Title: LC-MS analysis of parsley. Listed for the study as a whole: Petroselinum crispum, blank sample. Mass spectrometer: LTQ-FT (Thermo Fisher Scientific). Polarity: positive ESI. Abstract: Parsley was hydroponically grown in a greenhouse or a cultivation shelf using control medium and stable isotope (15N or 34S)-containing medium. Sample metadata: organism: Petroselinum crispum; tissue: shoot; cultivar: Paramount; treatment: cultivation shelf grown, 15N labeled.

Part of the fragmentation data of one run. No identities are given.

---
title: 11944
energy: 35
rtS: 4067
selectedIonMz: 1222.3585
peaks:
  766.1464: 12
  778.1528: 18
  846.8293: 5
  866.2411: 5
  878.0713: 23
  879.3323: 7
  890.1722: 18
  977.9895: 20
  990.1082: 49
  991.0822: 14
  1063.6333: 5
  1070.0547: 5
  1090.1132: 100
  1091.4304: 10
  1108.2611: 13
  1125.8081: 12
  1136.4994: 5
  1175.6466: 8

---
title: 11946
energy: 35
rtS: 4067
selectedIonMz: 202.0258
peaks:
  145.9610: 7
  173.9834: 100

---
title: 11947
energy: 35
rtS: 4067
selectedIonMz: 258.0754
peaks:
  94.9857: 8
  142.9771: 11
  173.0699: 15
  190.9660: 8
  201.0653: 8
  203.1526: 6
  211.2355: 10
  215.1019: 9
  216.0974: 8
  216.9973: 36
  222.2271: 9
  229.1265: 19
  230.1287: 23
  234.8601: 10
  236.8571: 9
  237.7639: 14
  239.1100: 66
  240.2399: 100

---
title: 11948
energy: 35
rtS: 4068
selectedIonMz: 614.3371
peaks:
  395.2917: 17
  399.4556: 14
  413.5001: 16
  441.3663: 16
  480.3151: 12
  483.7936: 26
  525.6390: 12
  555.4589: 13
  557.0632: 28
  558.1349: 17
  569.1758: 22
  570.3311: 17
  577.9431: 32
  582.1584: 15
  595.4881: 81
  596.4439: 100
  597.3332: 12
  605.1033: 28

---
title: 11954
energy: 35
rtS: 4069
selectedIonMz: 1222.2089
peaks:
  554.3652: 7
  666.2228: 6
  746.2007: 8
  767.3324: 8
  778.1760: 8
  779.3632: 6
  861.7513: 7
  878.1833: 25
  879.1312: 16
  970.0773: 10
  978.1656: 21
  990.2889: 73
  991.3632: 10
  1090.0551: 100
  1091.2070: 33
  1197.0896: 12
  1203.5630: 9
  1204.8580: 9

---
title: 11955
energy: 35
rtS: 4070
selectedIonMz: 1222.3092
peaks:
  658.1189: 7
  746.3296: 10
  766.0095: 10
  778.3210: 12
  779.2043: 10
  858.0485: 7
  865.9521: 6
  878.1287: 31
  878.9977: 7
  890.2058: 14
  958.0972: 11
  978.1454: 22
  979.0330: 7
  990.2750: 47
  1062.7146: 9
  1090.1740: 100
  1091.1941: 24
  1203.6448: 9

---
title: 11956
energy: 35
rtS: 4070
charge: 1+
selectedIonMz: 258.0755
peaks:
  76.9843: 16
  130.9833: 8
  142.9873: 14
  179.1499: 7
  183.0940: 7
  184.0881: 6
  212.2316: 13
  216.9645: 57
  221.1924: 10
  228.0630: 7
  229.1749: 26
  230.2782: 15
  231.2913: 6
  234.9338: 7
  239.1764: 86
  240.2558: 100
  241.1605: 9
  249.0726: 12

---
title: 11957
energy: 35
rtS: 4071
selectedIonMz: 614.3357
peaks:
  295.2965: 11
  395.2728: 11
  431.8970: 22
  464.1780: 11
  469.3425: 10
  479.2529: 18
  480.3050: 10
  533.4912: 10
  538.2384: 10
  549.1149: 12
  552.4102: 9
  555.5822: 17
  567.2745: 11
  590.0369: 9
  595.4639: 100
  596.6017: 26
  597.5460: 15
  602.0419: 20

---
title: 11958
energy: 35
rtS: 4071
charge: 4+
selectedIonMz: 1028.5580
peaks:
  795.4027: 24
  866.8690: 18
  888.9216: 99
  889.6115: 37
  896.5763: 18
  925.6205: 22
  950.6440: 29
  981.7437: 34
  982.3914: 36
  1012.6281: 21
  1075.0387: 84
  1089.1630: 18
  1092.3461: 18
  1167.7544: 84
  1168.5514: 100
  1197.1880: 48
  1262.2545: 30
  1282.7454: 26

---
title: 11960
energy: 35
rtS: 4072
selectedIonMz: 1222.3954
peaks:
  542.2229: 5
  662.9587: 8
  666.7321: 4
  778.0882: 16
  878.1422: 21
  879.0027: 7
  890.0685: 27
  978.1104: 52
  990.1041: 32
  991.1122: 12
  1021.6743: 5
  1090.2063: 100
  1091.0297: 22
  1138.0277: 5
  1179.0295: 4

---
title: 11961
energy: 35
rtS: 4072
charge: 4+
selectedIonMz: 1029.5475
peaks:
  775.4827: 32
  815.4014: 32
  889.1298: 96
  890.0559: 41
  925.0027: 32
  925.6204: 54
  967.8455: 27
  982.3010: 85
  983.1350: 51
  1074.6335: 55
  1075.4438: 90
  1132.2405: 47
  1133.1082: 32
  1168.3293: 100
  1197.1345: 51
  1262.4855: 59
  1263.4702: 34
  1282.2106: 57

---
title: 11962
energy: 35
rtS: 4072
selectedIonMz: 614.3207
peaks:
  347.3705: 14
  416.3638: 10
  425.3226: 10
  465.0453: 11
  479.2082: 18
  525.3881: 11
  530.9811: 11
  540.3183: 9
  542.0851: 15
  547.2327: 25
  552.1638: 17
  577.4617: 18
  582.6417: 10
  586.7006: 11
  591.6794: 12
  595.4332: 100
  596.4457: 58
  597.4960: 35

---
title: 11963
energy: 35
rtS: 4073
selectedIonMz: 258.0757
peaks:
  76.9376: 20
  142.9135: 9
  144.0593: 6
  179.0746: 9
  182.9063: 12
  187.1900: 9
  192.0331: 7
  213.0703: 8
  214.0232: 7
  217.1296: 17
  222.1294: 9
  229.2026: 20
  230.0975: 16
  237.8699: 18
  239.1122: 62
  240.2162: 100
  249.1678: 13
  254.2386: 8

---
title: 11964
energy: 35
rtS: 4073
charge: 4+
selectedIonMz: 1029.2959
peaks:
  775.3043: 46
  859.7313: 30
  860.6404: 24
  889.2073: 100
  925.4264: 21
  950.4865: 22
  982.2014: 22
  984.7732: 18
  1009.2472: 17
  1015.5348: 22
  1074.9991: 53
  1089.3562: 17
  1132.5392: 25
  1168.3895: 87
  1197.3010: 47
  1206.1926: 17
  1262.2668: 42
  1281.8671: 46

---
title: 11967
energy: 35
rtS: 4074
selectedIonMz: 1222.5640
peaks:
  778.2305: 10
  858.1592: 7
  878.0814: 26
  879.1504: 11
  890.1326: 19
  955.5928: 14
  958.2017: 14
  978.0645: 37
  990.0519: 71
  1089.5959: 18
  1090.1985: 100
  1091.2026: 46
  1107.8500: 17
  1109.0826: 7
  1132.1715: 9
  1177.7151: 12
  1194.3118: 14
  1204.0962: 9

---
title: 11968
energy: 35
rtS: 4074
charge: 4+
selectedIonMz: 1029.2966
peaks:
  774.6691: 64
  777.4523: 33
  786.3318: 41
  888.8099: 83
  889.5754: 55
  890.3107: 35
  950.6156: 39
  981.4861: 72
  982.5358: 73
  1010.6328: 65
  1075.0330: 95
  1131.8223: 64
  1167.7246: 100
  1168.8380: 96
  1197.2072: 91
  1262.1335: 55
  1262.8562: 40
  1282.2544: 77

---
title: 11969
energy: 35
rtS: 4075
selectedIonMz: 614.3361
peaks:
  302.8755: 11
  367.2028: 11
  398.0201: 16
  425.2784: 14
  469.4437: 13
  477.4844: 11
  483.1232: 19
  484.0000: 12
  524.0820: 44
  533.5172: 16
  553.1245: 28
  555.3360: 33
  568.5519: 32
  577.5554: 21
  593.2283: 17
  595.5558: 73
  596.4230: 100
  597.2713: 17

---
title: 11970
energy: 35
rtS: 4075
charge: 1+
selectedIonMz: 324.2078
peaks:
  268.1270: 100

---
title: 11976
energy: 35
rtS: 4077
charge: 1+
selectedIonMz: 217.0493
peaks:
  161.0869: 8
  173.0679: 14
  184.9924: 30
  189.0641: 20
  202.0341: 100

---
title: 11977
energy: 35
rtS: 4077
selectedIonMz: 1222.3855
peaks:
  584.3666: 5
  645.9132: 5
  778.2584: 11
  779.2445: 19
  878.1078: 26
  879.0706: 9
  890.1439: 18
  890.9928: 6
  899.1550: 7
  971.2621: 5
  978.2266: 38
  990.1790: 65
  991.0887: 16
  1090.2552: 100
  1091.0828: 23
  1167.2516: 16
  1193.3596: 9
  1203.4764: 6

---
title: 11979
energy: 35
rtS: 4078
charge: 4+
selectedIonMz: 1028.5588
peaks:
  775.2967: 37
  888.5542: 37
  889.2710: 80
  924.5529: 20
  925.4402: 20
  982.3237: 100
  1009.4447: 20
  1010.7245: 41
  1074.5197: 20
  1075.2089: 50
  1089.6343: 22
  1132.0518: 21
  1166.5897: 24
  1167.9226: 52
  1168.8412: 38
  1196.8644: 24
  1261.8979: 39
  1282.6781: 22

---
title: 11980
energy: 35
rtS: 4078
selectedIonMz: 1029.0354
peaks:
  775.3602: 52
  776.7657: 34
  788.8892: 35
  813.5638: 51
  859.5892: 52
  862.5513: 39
  888.3361: 64
  889.1544: 36
  924.7294: 45
  925.9038: 57
  950.6716: 100
  978.5686: 43
  981.9792: 95
  992.5104: 44
  994.7511: 36
  1006.5500: 65
  1010.5344: 43
  1013.1808: 49

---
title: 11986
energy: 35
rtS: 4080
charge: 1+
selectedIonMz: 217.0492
peaks:
  161.0435: 7
  173.0376: 19
  184.9718: 40
  189.0704: 22
  201.9999: 100

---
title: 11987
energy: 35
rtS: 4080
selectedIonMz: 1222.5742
peaks:
  734.1506: 13
  746.0837: 12
  778.2272: 15
  866.1340: 12
  878.4900: 25
  889.8077: 32
  898.0936: 21
  958.0767: 17
  977.9930: 16
  978.6283: 10
  979.2944: 17
  990.1279: 65
  991.2659: 26
  1049.1370: 17
  1090.1127: 100
  1091.2588: 33
  1183.0693: 12
  1203.3799: 25

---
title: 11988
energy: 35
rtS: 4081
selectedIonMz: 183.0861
peaks:
  128.9794: 11
  141.8270: 8
  147.0231: 63
  164.9718: 100

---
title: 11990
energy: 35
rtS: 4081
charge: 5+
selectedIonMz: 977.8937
peaks:
  664.3752: 5
  746.9272: 5
  777.4785: 6
  839.1484: 5
  869.0836: 7
  882.1252: 18
  912.4305: 9
  915.2488: 7
  919.2335: 5
  945.2132: 4
  955.5269: 9
  956.5019: 27
  959.7766: 15
  1062.6689: 7
  1081.6565: 16
  1082.3018: 6
  1114.2622: 100
  1274.9941: 14

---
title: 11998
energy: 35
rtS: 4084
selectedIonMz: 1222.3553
peaks:
  433.8778: 6
  778.1144: 7
  786.3932: 10
  855.9924: 6
  878.1938: 40
  879.3164: 20
  890.0868: 26
  891.0590: 9
  976.3671: 8
  978.1830: 20
  979.2777: 26
  990.1665: 93
  991.0342: 9
  1080.8098: 10
  1090.1550: 100
  1091.1742: 19
  1176.1141: 6
  1203.9548: 20

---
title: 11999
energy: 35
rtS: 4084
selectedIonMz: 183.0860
peaks:
  69.0026: 4
  129.0400: 10
  141.8350: 8
  146.9860: 62
  164.9721: 100

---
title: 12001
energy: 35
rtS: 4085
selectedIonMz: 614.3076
peaks:
  287.1156: 23
  311.3210: 27
  437.1602: 25
  453.1624: 31
  479.4660: 26
  530.8335: 29
  537.1355: 18
  542.3646: 36
  553.6375: 23
  555.3088: 19
  569.6604: 33
  577.4075: 29
  579.1089: 22
  589.4269: 18
  595.4307: 100
  596.2850: 81
  604.7072: 25
  605.6133: 23

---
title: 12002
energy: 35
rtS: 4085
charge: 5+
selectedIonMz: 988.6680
peaks:
  640.5680: 46
  709.4310: 51
  760.8718: 48
  970.3507: 36
  1091.3162: 41
  1127.8269: 40
  1132.5715: 32
  1167.0378: 61
  1167.8026: 76
  1202.4225: 34
  1203.4857: 45
  1332.6486: 33
  1333.5760: 100
  1334.4928: 73
  1407.1013: 31
  1408.4498: 49
  1501.3217: 76
  1502.2050: 75

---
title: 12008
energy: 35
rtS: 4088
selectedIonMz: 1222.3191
peaks:
  654.0256: 12
  778.3328: 11
  878.2842: 30
  879.0665: 7
  890.1277: 14
  891.1658: 14
  971.2737: 12
  978.1891: 39
  979.1268: 15
  990.1847: 50
  1077.9341: 7
  1090.2026: 100
  1091.1418: 55
  1146.2518: 6
  1159.8147: 7
  1182.8314: 11
  1203.7178: 21
  1204.7997: 11

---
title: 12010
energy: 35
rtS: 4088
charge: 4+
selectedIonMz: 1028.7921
peaks:
  824.3014: 25
  859.8362: 24
  888.3245: 47
  889.0902: 87
  922.9308: 18
  924.5974: 21
  950.5905: 50
  981.9126: 100
  982.8713: 44
  1010.6343: 51
  1074.1460: 45
  1075.0984: 49
  1132.2395: 26
  1167.5372: 67
  1168.5427: 68
  1197.3042: 46
  1223.9431: 31
  1224.7441: 24

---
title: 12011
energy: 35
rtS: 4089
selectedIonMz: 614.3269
peaks:
  265.1726: 26
  329.0775: 20
  369.6720: 36
  459.6905: 22
  471.5190: 22
  479.1047: 22
  487.3049: 22
  500.1419: 39
  503.8185: 29
  533.2399: 32
  551.5063: 33
  556.8992: 31
  577.2763: 49
  578.7841: 34
  592.0034: 34
  595.4813: 100
  596.4936: 35
  604.7559: 76

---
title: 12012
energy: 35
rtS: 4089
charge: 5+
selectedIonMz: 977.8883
peaks:
  758.6534: 20
  815.3641: 19
  845.7009: 17
  919.6071: 16
  956.3071: 39
  959.4072: 35
  1027.7125: 32
  1049.1980: 17
  1056.3259: 21
  1076.9268: 31
  1081.2268: 26
  1113.9211: 57
  1114.5435: 80
  1118.6123: 97
  1273.9375: 17
  1274.5435: 100
  1369.7083: 20
  1485.5441: 18

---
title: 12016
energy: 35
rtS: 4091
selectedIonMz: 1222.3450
peaks:
  566.2535: 4
  678.3302: 9
  779.2101: 6
  867.1689: 8
  878.1161: 19
  890.1528: 20
  957.9388: 9
  978.3859: 17
  979.2451: 6
  990.2104: 40
  991.3190: 12
  1027.8972: 6
  1090.1428: 100
  1091.2104: 15
  1095.7596: 5
  1189.2783: 5
  1203.5525: 11
  1204.6699: 4

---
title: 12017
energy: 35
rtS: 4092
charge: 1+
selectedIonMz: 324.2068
peaks:
  268.1578: 100

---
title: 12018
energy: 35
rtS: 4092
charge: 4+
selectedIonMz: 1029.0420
peaks:
  775.9898: 25
  776.9905: 18
  789.1769: 27
  848.8137: 17
  888.9846: 100
  889.9622: 19
  924.2329: 25
  950.5052: 25
  956.9568: 21
  981.6100: 23
  1008.1545: 20
  1009.9294: 22
  1074.7637: 44
  1128.5667: 18
  1132.5658: 22
  1168.0043: 30
  1228.1587: 20
  1280.8595: 22

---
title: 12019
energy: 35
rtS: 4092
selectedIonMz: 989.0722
peaks:
  551.2058: 27
  601.9399: 29
  625.2290: 32
  640.6863: 82
  661.3452: 40
  709.0442: 45
  759.6407: 38
  760.5769: 60
  817.4498: 38
  839.3240: 33
  869.7018: 32
  882.4340: 54
  895.3265: 29
  903.2596: 59
  955.2703: 41
  959.9148: 35
  969.6820: 100
  970.7480: 84

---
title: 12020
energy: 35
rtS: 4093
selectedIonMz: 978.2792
peaks:
  413.3557: 24
  561.2589: 9
  625.8096: 16
  632.5034: 13
  633.4703: 10
  748.4465: 10
  795.5826: 10
  818.3317: 13
  839.8028: 11
  841.1307: 10
  871.3156: 10
  882.4421: 81
  897.4086: 10
  919.1625: 26
  955.9878: 100
  956.8987: 42
  958.2276: 21
  959.6636: 17

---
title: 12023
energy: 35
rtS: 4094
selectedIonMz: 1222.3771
peaks:
  646.2960: 7
  766.1709: 7
  778.1552: 16
  779.2673: 6
  817.2172: 11
  867.2273: 7
  878.0394: 16
  896.1517: 6
  897.0840: 6
  978.0729: 27
  985.7491: 9
  990.1191: 51
  1073.4802: 11
  1090.1012: 100
  1091.1399: 31
  1130.5603: 6
  1183.9266: 7
  1189.5454: 6

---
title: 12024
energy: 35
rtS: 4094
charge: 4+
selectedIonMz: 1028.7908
peaks:
  686.6182: 31
  774.8676: 22
  786.4004: 39
  788.6237: 27
  866.3280: 33
  888.4779: 25
  889.3330: 42
  950.5145: 21
  967.3411: 24
  981.9563: 70
  1010.3286: 32
  1074.9969: 24
  1076.1720: 35
  1131.5986: 32
  1132.5459: 21
  1167.6206: 100
  1197.3400: 30
  1281.7987: 44

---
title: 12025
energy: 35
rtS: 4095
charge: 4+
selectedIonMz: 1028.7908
peaks:
  705.3984: 42
  721.6583: 42
  788.6965: 59
  888.5168: 53
  894.1084: 26
  902.6681: 35
  924.7460: 100
  947.0651: 65
  950.8448: 32
  997.7920: 44
  1010.9028: 44
  1075.0247: 51
  1132.1404: 49
  1167.6853: 42
  1168.7871: 37
  1261.6042: 26
  1274.9072: 35
  1715.6344: 44

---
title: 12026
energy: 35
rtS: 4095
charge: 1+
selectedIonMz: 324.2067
peaks:
  268.1619: 100

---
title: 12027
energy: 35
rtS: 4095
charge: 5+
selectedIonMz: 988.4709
peaks:
  760.2227: 52
  903.3562: 45
  955.4004: 43
  969.1179: 63
  970.4038: 69
  1127.9854: 95
  1132.6569: 94
  1166.7925: 70
  1167.5369: 82
  1193.8374: 43
  1203.4308: 68
  1207.1331: 61
  1333.5778: 100
  1334.3785: 75
  1407.4888: 81
  1408.2050: 45
  1501.2948: 86
  1502.1963: 48

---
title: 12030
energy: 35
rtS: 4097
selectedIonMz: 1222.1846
peaks:
  777.9470: 5
  866.3354: 8
  878.0787: 27
  879.1477: 5
  890.2145: 8
  977.9344: 8
  979.0380: 6
  990.1162: 27
  1090.1650: 100

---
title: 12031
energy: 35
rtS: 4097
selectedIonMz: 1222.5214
peaks:
  645.3868: 10
  654.0129: 7
  667.0510: 8
  673.9421: 10
  778.2869: 11
  878.0710: 30
  890.1378: 46
  970.2739: 6
  978.0516: 39
  990.2097: 46
  991.3384: 21
  1090.1855: 100
  1091.2313: 17
  1150.8730: 13
  1183.0601: 7
  1186.6830: 8
  1203.5884: 12
  1204.5540: 9

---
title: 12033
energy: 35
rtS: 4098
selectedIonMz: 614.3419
peaks:
  233.1350: 22
  289.7137: 19
  321.1173: 16
  419.2266: 19
  441.7704: 22
  450.1282: 14
  452.1154: 24
  481.4289: 14
  504.5393: 16
  533.9606: 40
  534.7433: 18
  568.2026: 16
  571.3248: 21
  575.1021: 20
  590.9314: 15
  595.4227: 100
  596.4855: 54
  604.5671: 22

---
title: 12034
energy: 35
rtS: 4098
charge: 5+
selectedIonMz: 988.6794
peaks:
  709.7588: 39
  758.6888: 35
  839.3890: 46
  903.7432: 90
  971.0327: 48
  1121.6956: 44
  1128.4249: 41
  1132.6902: 49
  1168.2114: 55
  1194.2056: 35
  1200.9624: 39
  1201.9833: 56
  1203.3656: 70
  1204.1428: 76
  1333.5037: 100
  1407.9893: 66
  1501.1749: 61
  1502.2581: 54

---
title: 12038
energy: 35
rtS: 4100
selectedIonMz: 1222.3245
peaks:
  778.3942: 5
  787.0726: 4
  810.5668: 6
  849.8347: 6
  866.2350: 7
  878.1373: 14
  890.3402: 27
  970.3052: 5
  978.0765: 28
  979.1012: 19
  990.1224: 54
  991.5059: 7
  1070.3105: 12
  1090.1777: 100
  1091.2760: 20
  1105.5848: 9
  1178.5662: 6
  1203.9497: 14

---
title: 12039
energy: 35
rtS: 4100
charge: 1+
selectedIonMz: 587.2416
peaks:
  271.2435: 5
  298.2922: 7
  299.1797: 100
  301.1780: 10
  543.4235: 5
  569.3757: 22

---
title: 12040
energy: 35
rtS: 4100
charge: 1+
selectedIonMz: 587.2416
peaks:
  271.1353: 5
  299.1625: 100
  300.1227: 20
  301.1402: 11
  543.4066: 5
  569.3971: 20
  570.3622: 7

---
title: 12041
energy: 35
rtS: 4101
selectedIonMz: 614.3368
peaks:
  301.2775: 30
  389.4220: 61
  414.6871: 35
  434.6767: 47
  439.1643: 29
  479.0030: 40
  516.3269: 31
  549.7114: 43
  550.8903: 44
  554.4821: 85
  555.5291: 38
  577.8504: 96
  586.5364: 63
  587.4506: 51
  595.7424: 100
  596.5945: 77
  597.6741: 74
  600.3665: 31

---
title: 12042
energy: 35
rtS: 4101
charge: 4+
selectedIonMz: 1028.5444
peaks:
  777.4985: 32
  860.1259: 66
  889.7588: 36
  950.6865: 28
  981.4955: 26
  982.1030: 100
  982.7874: 54
  1010.2672: 34
  1074.9138: 61
  1132.3010: 32
  1133.1292: 27
  1168.1251: 75
  1169.0972: 53
  1197.2595: 47
  1225.0209: 31
  1261.8477: 39
  1263.0146: 40
  1282.3174: 71

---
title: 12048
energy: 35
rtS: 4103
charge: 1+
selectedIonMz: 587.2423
peaks:
  271.1039: 5
  299.1870: 100
  301.2001: 10
  543.5241: 5
  568.6090: 5
  569.3685: 19

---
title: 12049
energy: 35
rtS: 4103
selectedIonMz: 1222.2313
peaks:
  666.3607: 4
  778.1661: 9
  779.0023: 4
  878.1366: 27
  879.0658: 10
  890.0142: 13
  978.1161: 6
  979.1829: 9
  990.1742: 29
  1070.5370: 5
  1090.1509: 100
  1091.2883: 25
  1131.3713: 7
  1203.7606: 4

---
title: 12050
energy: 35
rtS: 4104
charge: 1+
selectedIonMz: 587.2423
peaks:
  271.1255: 4
  299.1647: 100
  300.1321: 18
  301.1190: 11
  543.4097: 6
  569.4117: 18
  570.4379: 8

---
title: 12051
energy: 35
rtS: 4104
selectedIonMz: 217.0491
peaks:
  161.0530: 7
  172.9942: 17
  185.0541: 33
  189.0914: 21
  201.9675: 100

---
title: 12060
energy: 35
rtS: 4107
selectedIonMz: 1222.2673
peaks:
  404.0457: 4
  530.1055: 5
  666.0115: 6
  695.2004: 6
  778.2189: 14
  861.4647: 5
  867.2230: 6
  878.2031: 8
  890.2045: 6
  970.3027: 5
  978.2366: 21
  990.1869: 33
  991.2000: 13
  1090.1484: 100
  1091.0052: 22
  1143.1575: 7
  1166.4634: 6
  1204.7010: 12

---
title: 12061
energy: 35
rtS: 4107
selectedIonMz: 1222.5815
peaks:
  629.3694: 5
  665.9965: 5
  679.2128: 9
  766.2094: 7
  861.7732: 5
  878.2498: 8
  878.8983: 5
  908.5139: 5
  948.2440: 5
  978.0798: 27
  978.9846: 5
  990.1801: 33
  991.3727: 7
  1090.1260: 100
  1091.2704: 17
  1184.6582: 5
  1187.7039: 9
  1204.5425: 7

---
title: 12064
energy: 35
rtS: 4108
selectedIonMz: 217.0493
peaks:
  161.0379: 8
  173.0050: 17
  185.0117: 36
  189.1086: 23
  202.0013: 100

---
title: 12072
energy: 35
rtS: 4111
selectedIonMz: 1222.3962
peaks:
  755.2699: 8
  778.1215: 8
  782.4184: 6
  866.1531: 9
  867.1064: 8
  878.1561: 14
  879.1709: 8
  890.2820: 8
  978.2286: 20
  990.0137: 36
  991.2650: 13
  1040.8705: 5
  1090.1707: 100
  1091.1722: 11
  1178.7954: 5
  1185.5747: 4
  1188.1178: 7

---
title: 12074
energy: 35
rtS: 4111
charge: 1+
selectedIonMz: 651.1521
peaks:
  271.0504: 100
  433.2527: 5
  519.1702: 70

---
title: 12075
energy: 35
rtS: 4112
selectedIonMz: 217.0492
peaks:
  161.0061: 7
  173.0899: 17
  184.9919: 33
  189.0402: 25
  201.9887: 100

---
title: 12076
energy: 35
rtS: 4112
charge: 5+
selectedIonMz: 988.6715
peaks:
  640.5431: 57
  661.2842: 48
  949.7319: 36
  955.2375: 46
  968.8602: 39
  970.0308: 61
  1084.6460: 36
  1127.9832: 53
  1132.5842: 54
  1167.4354: 97
  1194.1681: 34
  1201.4156: 55
  1202.8851: 37
  1203.8273: 48
  1304.5372: 33
  1332.9137: 53
  1333.8107: 100
  1501.4055: 76

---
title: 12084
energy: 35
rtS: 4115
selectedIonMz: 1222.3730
peaks:
  555.0959: 5
  734.5608: 6
  766.1541: 14
  777.9787: 9
  866.9946: 5
  878.1699: 12
  879.3348: 5
  890.1344: 6
  899.1975: 5
  978.1134: 20
  979.1659: 9
  990.1810: 56
  991.1046: 8
  1090.1826: 100
  1091.1062: 13
  1178.5077: 4
  1203.6394: 4

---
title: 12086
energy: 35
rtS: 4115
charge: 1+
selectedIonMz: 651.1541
peaks:
  271.0821: 100
  433.1743: 6
  519.1487: 63
  565.2516: 4

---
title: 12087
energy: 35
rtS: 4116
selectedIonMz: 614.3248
peaks:
  278.1962: 12
  403.4407: 15
  427.1333: 12
  437.0723: 17
  447.2590: 11
  479.2434: 23
  485.2271: 13
  498.4997: 25
  533.3297: 39
  553.6119: 11
  558.0196: 13
  560.1620: 15
  568.3643: 17
  569.1890: 36
  595.5043: 100
  596.5973: 28
  597.2292: 24
  598.6351: 23

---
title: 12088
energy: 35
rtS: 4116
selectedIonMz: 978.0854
peaks:
  413.1773: 23
  709.8851: 20
  758.7989: 18
  802.1816: 16
  846.9688: 17
  869.6564: 55
  882.1490: 33
  912.3437: 26
  914.8503: 29
  918.4008: 18
  919.4107: 32
  938.7383: 18
  940.0949: 17
  941.3464: 30
  951.1667: 24
  956.3240: 100
  959.5535: 33
  960.1744: 18

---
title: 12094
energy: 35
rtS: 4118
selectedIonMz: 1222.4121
peaks:
  552.8494: 9
  639.9650: 9
  766.0173: 7
  777.9662: 9
  778.9944: 11
  878.1353: 26
  878.9957: 7
  889.8555: 11
  978.2712: 42
  989.5880: 9
  990.2778: 57
  991.2853: 15
  1048.8472: 25
  1090.1538: 100
  1091.3417: 39
  1173.5894: 11
  1186.1218: 8
  1194.8248: 10

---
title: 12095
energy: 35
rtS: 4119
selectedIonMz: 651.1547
peaks:
  271.1269: 100
  433.1603: 4
  519.1011: 60
  565.0904: 5

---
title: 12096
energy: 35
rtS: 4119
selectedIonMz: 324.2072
peaks:
  268.1522: 100

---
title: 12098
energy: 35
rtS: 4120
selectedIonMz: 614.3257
peaks:
  252.9744: 16
  367.2452: 15
  442.6554: 16
  506.4888: 15
  522.5081: 18
  533.2849: 20
  534.4276: 46
  550.2498: 21
  551.3663: 18
  553.5731: 25
  567.6079: 17
  568.5612: 22
  570.2879: 27
  578.4913: 48
  586.1565: 17
  595.4522: 100
  596.4709: 77
  597.2236: 23

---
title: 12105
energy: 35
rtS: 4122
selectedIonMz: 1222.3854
peaks:
  778.4631: 13
  867.0857: 11
  878.1193: 14
  889.9034: 30
  890.5414: 12
  921.8402: 14
  978.0261: 74
  979.1348: 12
  990.2067: 76
  991.1562: 14
  1007.8877: 10
  1059.6548: 8
  1070.2708: 15
  1090.0817: 100
  1091.0128: 45
  1131.1101: 14
  1167.2101: 20
  1170.4641: 17

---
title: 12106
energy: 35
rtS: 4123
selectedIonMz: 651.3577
peaks:
  271.0570: 100
  433.1805: 5
  475.0806: 4
  519.2003: 71
  565.1119: 6
